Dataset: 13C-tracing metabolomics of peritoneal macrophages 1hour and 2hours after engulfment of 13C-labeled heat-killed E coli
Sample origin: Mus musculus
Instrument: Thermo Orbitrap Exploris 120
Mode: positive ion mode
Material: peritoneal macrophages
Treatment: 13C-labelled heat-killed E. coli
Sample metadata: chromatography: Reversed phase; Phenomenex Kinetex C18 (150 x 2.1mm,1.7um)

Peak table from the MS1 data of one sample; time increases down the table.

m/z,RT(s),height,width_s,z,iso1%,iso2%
152.118,136,1.6e5,4,-,-,-
180.124,136,1.2e5,3,-,-,-
125.107,136,1.1e5,2,-,-,-
208.156,136,1.1e5,3,-,-,-
210.171,136,7.0e4,4,-,-,-
311.164,136,6.7e4,2,-,-,-
430.259,136,6.5e4,1,-,-,-
597.425,136,6.2e4,3,-,-,-
191.129,136,5.9e4,2,-,-,-
171.160,136,5.5e4,2,-,-,-
156.150,136,5.3e4,3,-,-,-
170.096,136,1.3e5,69,-,-,-
197.154,136,1.2e5,2,-,-,-
160.074,136,7.3e4,2,-,-,-
319.224,136,6.7e4,7,-,-,-
358.368,137,2.0e5,4,1,25,-
209.154,137,1.8e5,2,-,-,-
462.298,137,9.1e4,3,-,-,-
442.259,137,4.9e4,1,-,-,-
112.520,137,1.4e5,7,-,-,-
454.389,137,1.6e5,2,1,28,-
343.246,137,1.4e5,2,-,-,-
338.290,137,1.3e5,2,-,-,-
572.934,137,1.3e5,3,-,-,-
620.380,137,8.7e4,5,-,-,-
321.264,137,7.8e4,1,-,-,-
382.316,137,7.4e4,2,-,-,-
200.201,137,5.7e4,2,-,-,-
387.272,137,5.0e4,1,-,-,-
243.136,137,1.8e5,2,-,-,-
299.219,137,1.4e5,1,-,-,-
277.237,137,8.6e4,1,-,-,-
294.264,137,6.3e4,1,-,-,-
447.347,137,4.6e4,5,-,-,-
267.172,138,3.5e5,2,-,-,-
562.916,138,8.4e4,3,2,71,-
289.154,138,7.4e4,1,-,-,-
184.001,138,4.7e4,5,-,-,-
778.575,138,3.7e5,24,-,-,-
576.385,138,1.8e5,3,2,73,-
728.559,138,1.3e5,36,-,-,-
585.445,138,1.2e5,2,2,48,-
570.356,138,9.5e4,4,-,-,-
781.593,138,5.0e4,6,-,-,-
199.181,138,4.3e4,2,-,-,-
746.510,138,6.1e5,21,-,-,-
235.169,138,3.5e5,1,-,-,-
430.389,138,3.1e5,3,1,27,-
530.324,138,3.0e5,3,1,28,-
625.335,138,1.4e5,6,1,49,-
730.540,138,1.2e5,13,-,-,-
288.199,138,9.0e4,2,-,-,-
241.177,138,6.9e4,1,-,-,-
120.026,138,5.5e4,7,-,-,-
368.352,138,4.4e4,3,-,-,-
249.185,139,1.2e5,1,-,-,-
727.539,139,9.1e4,12,-,-,-
301.075,139,6.1e4,4,-,-,-
552.306,139,5.6e4,2,-,-,-
818.568,139,4.9e4,2,-,-,-
181.988,139,4.3e4,11,-,-,-
726.506,139,4.3e4,2,-,-,-
110.522,139,1.8e5,2,-,-,-
204.138,139,1.0e5,2,-,-,-
342.337,139,1.0e5,5,-,-,-
540.903,139,8.4e4,4,-,-,-
129.102,139,5.9e4,5,-,-,-
748.517,139,5.6e4,10,-,-,-
86.060,139,4.3e4,4,-,-,-
563.432,139,8.8e4,4,-,-,-
162.104,140,3.2e5,1,-,-,-
554.372,140,1.9e5,4,2,70,-
550.921,140,1.0e5,3,-,-,-
541.404,140,7.8e4,1,-,-,-
181.108,140,7.1e4,4,-,-,-
101.071,140,8.7e5,4,-,-,-
101.035,140,5.9e5,4,-,-,-
140.082,140,5.9e5,4,-,-,-
122.071,140,4.2e5,4,-,-,-
123.079,140,3.9e5,3,-,-,-
365.136,140,2.3e5,2,1,21,-
131.082,140,1.7e5,6,-,-,-
209.154,140,1.2e5,2,-,-,-
129.122,140,7.5e4,19,-,-,-
108.056,140,5.1e4,2,-,-,-
112.095,140,4.9e4,3,-,-,-
311.219,140,2.0e5,2,-,-,-
470.347,140,9.0e4,4,-,-,-
127.106,140,7.5e4,2,-,-,-
609.340,140,6.9e4,1,-,-,-
115.964,140,4.9e4,9,-,-,-
421.233,140,9.1e5,2,1,21,-
475.363,140,5.0e5,3,-,-,-
454.293,140,4.4e5,4,1,24,-
550.419,140,3.8e5,3,-,-,-
444.309,140,3.3e5,2,-,-,-
708.512,140,2.2e5,22,-,-,-
473.357,140,2.2e5,3,1,45,-
334.295,140,1.3e5,2,-,-,-
289.237,140,1.3e5,2,-,-,-
